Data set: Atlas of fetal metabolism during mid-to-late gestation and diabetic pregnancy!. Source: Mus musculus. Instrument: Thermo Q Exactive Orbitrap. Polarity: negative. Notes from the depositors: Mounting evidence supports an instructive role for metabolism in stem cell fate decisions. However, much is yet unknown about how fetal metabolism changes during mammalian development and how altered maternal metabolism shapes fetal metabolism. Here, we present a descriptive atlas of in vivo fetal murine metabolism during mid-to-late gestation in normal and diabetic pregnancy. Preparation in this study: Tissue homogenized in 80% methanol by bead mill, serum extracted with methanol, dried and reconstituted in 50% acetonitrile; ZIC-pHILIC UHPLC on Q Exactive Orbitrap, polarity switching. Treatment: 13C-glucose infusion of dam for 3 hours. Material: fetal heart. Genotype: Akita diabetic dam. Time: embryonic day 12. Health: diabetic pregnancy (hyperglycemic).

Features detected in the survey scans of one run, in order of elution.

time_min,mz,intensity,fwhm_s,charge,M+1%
18.20,580.309,5.7e4,33,2,58
18.20,855.720,5.4e4,26,-,-
18.20,643.793,5.2e4,36,-,-
18.20,560.313,4.8e4,36,2,74
18.20,686.273,4.7e4,33,2,91
18.20,683.770,3.8e4,26,-,-
18.20,792.239,3.5e4,26,-,-
18.20,825.054,2.9e4,20,-,-
18.20,91.637,2.8e4,23,-,-
18.20,185.153,2.7e4,30,-,-
18.20,830.729,2.7e4,13,-,-
18.20,873.705,2.5e4,17,-,-
18.20,864.711,2.4e4,33,-,-
18.20,132.966,2.1e4,33,-,-
18.20,193.106,2.1e4,26,-,-
18.26,771.739,2.4e5,29,-,-
18.26,802.735,1.6e5,29,-,-
18.26,683.436,1.6e5,29,-,-
18.26,122.980,1.5e5,20,-,-
18.26,82.973,1.4e5,13,-,-
18.26,844.717,1.3e5,29,1,31
18.26,526.825,1.1e5,33,-,-
18.26,314.898,1.1e5,40,-,-
18.26,860.042,9.2e4,26,-,-
18.26,163.992,5.1e4,26,-,-
18.26,789.734,4.3e4,26,-,-
18.26,780.756,4.2e4,23,-,-
18.26,825.223,4.0e4,29,-,-
18.26,633.291,3.9e4,29,2,108
18.26,845.220,3.5e4,23,2,110
18.26,984.168,3.3e4,17,-,-
18.26,878.204,3.2e4,29,-,-
18.26,898.202,3.2e4,23,2,88
18.26,724.768,3.1e4,26,-,-
18.26,711.430,3.1e4,13,-,-
18.26,931.186,3.0e4,20,-,-
18.26,769.767,2.9e4,26,-,-
18.26,134.971,2.8e4,36,-,-
18.26,838.387,2.6e4,23,-,-
18.26,103.411,2.3e4,23,-,-
18.26,684.104,2.3e4,13,-,-
18.26,739.424,2.3e4,23,-,-
18.26,142.049,2.1e4,26,-,-
18.26,716.785,2.1e4,20,-,-
18.31,253.926,2.0e5,23,-,-
18.31,122.951,1.9e5,20,-,-
18.31,100.995,1.9e5,20,-,-
18.31,654.784,1.7e5,36,-,-
18.31,789.399,1.6e5,23,-,-
18.31,877.703,1.4e5,29,-,-
18.31,754.078,1.3e5,23,-,-
18.31,188.927,1.3e5,17,-,-
18.31,182.954,1.2e5,128,-,-
18.31,188.908,1.2e5,20,-,-
18.31,188.931,1.1e5,27,-,-
18.31,873.375,1.0e5,23,-,-
18.31,838.052,9.8e4,26,-,-
18.31,983.667,9.7e4,26,-,-
18.31,767.409,9.7e4,29,-,-
18.31,143.031,8.5e4,33,-,-
18.31,228.894,8.4e4,20,-,-
18.31,895.363,8.4e4,23,-,-
18.31,601.802,8.3e4,33,-,-
18.31,180.959,8.2e4,23,-,-
18.31,100.990,7.9e4,17,-,-
18.31,866.712,7.6e4,29,-,-
18.31,122.975,7.5e4,10,-,-
18.31,813.729,7.3e4,26,-,-
18.31,817.393,7.1e4,26,-,-
18.31,166.932,6.6e4,26,-,-
18.31,122.957,6.5e4,30,-,-
18.31,803.066,5.8e4,20,-,-
18.31,590.811,5.5e4,36,-,-
18.31,944.015,5.2e4,20,-,-
18.31,184.937,5.0e4,26,-,-
18.31,160.963,4.9e4,43,-,-
18.31,140.957,4.8e4,26,-,-
18.31,739.255,4.6e4,29,2,112
18.31,972.675,4.3e4,23,-,-
18.31,188.920,4.0e4,23,-,-
18.31,655.286,3.7e4,26,-,-
18.31,648.115,3.6e4,26,-,-
18.31,752.762,3.4e4,16,-,-
18.31,970.675,3.4e4,30,-,-
18.31,719.092,2.7e4,26,-,-
18.31,790.067,2.4e4,16,-,-
18.31,144.954,2.3e4,68,-,-
18.37,484.848,2.5e5,36,-,-
18.37,632.788,2.3e5,33,-,-
18.37,246.941,2.3e5,23,-,-
18.37,356.902,2.1e5,23,-,-
18.37,100.973,2.0e5,30,-,-
18.37,182.987,1.8e5,26,-,-
18.37,343.895,1.5e5,23,-,-
18.37,165.972,1.4e5,26,-,-
18.37,453.848,1.3e5,36,-,-
18.37,696.773,1.2e5,29,-,-
18.37,134.984,1.1e5,179,-,-
18.37,348.386,1.1e5,33,2,55
18.37,204.969,1.0e5,23,-,-
